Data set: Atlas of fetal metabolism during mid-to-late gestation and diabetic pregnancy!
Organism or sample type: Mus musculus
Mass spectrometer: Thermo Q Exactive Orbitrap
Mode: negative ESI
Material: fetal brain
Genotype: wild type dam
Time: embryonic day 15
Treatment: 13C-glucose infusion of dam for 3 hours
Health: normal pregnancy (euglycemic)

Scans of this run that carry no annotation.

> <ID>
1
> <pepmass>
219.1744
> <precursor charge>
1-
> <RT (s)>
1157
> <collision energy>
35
M/Z	Abund %
60.9917	3
156.9131	1
219.1745	100

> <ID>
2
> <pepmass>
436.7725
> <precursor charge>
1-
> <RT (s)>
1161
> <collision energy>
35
M/Z	Abund %
72.9685	3
130.9377	1
236.7695	1
236.8603	100
254.8722	3

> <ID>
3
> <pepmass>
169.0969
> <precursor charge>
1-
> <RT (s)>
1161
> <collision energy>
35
M/Z	Abund %
71.0122	6
125.0955	11
169.0968	100

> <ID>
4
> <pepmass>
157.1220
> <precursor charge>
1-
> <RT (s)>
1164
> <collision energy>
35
M/Z	Abund %
56.9943	3
60.9917	5
66.9286	3
74.9923	64
75.9930	11
83.9957	3
90.9699	14
113.0597	6
157.1221	100

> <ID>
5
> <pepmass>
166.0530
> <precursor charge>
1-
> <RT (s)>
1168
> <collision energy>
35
M/Z	Abund %
68.9943	18
79.9350	1
79.9558	38
80.9637	3
122.0313	1
122.9658	1
140.9766	1
166.0529	100

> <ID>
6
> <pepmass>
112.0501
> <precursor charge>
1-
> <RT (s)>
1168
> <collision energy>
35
M/Z	Abund %
66.0310	4
68.9943	23
78.9462	4
89.9605	5
112.0502	100

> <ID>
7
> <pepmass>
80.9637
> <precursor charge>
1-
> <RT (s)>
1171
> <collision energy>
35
M/Z	Abund %
75.1088	3
80.9637	100

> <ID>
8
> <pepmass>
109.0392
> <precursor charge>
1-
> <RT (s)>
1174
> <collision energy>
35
M/Z	Abund %
52.6771	86
61.3945	93
61.6155	99
65.4686	86
74.1512	86
95.7052	100

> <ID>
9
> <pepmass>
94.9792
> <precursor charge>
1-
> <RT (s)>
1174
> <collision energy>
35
M/Z	Abund %
58.9704	1
76.9685	100
76.9885	2
94.9791	61

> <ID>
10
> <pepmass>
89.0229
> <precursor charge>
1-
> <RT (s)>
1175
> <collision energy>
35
M/Z	Abund %
71.0124	3
73.0098	5
87.0074	5
89.0229	100

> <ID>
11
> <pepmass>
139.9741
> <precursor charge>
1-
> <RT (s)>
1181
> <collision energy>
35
M/Z	Abund %
60.9916	47
66.0077	10
68.9875	9
72.9682	15
74.9921	20
75.9538	10
78.9575	42
95.9841	100

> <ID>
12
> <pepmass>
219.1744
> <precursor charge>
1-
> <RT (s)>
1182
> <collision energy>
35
M/Z	Abund %
60.9916	1
219.1745	100
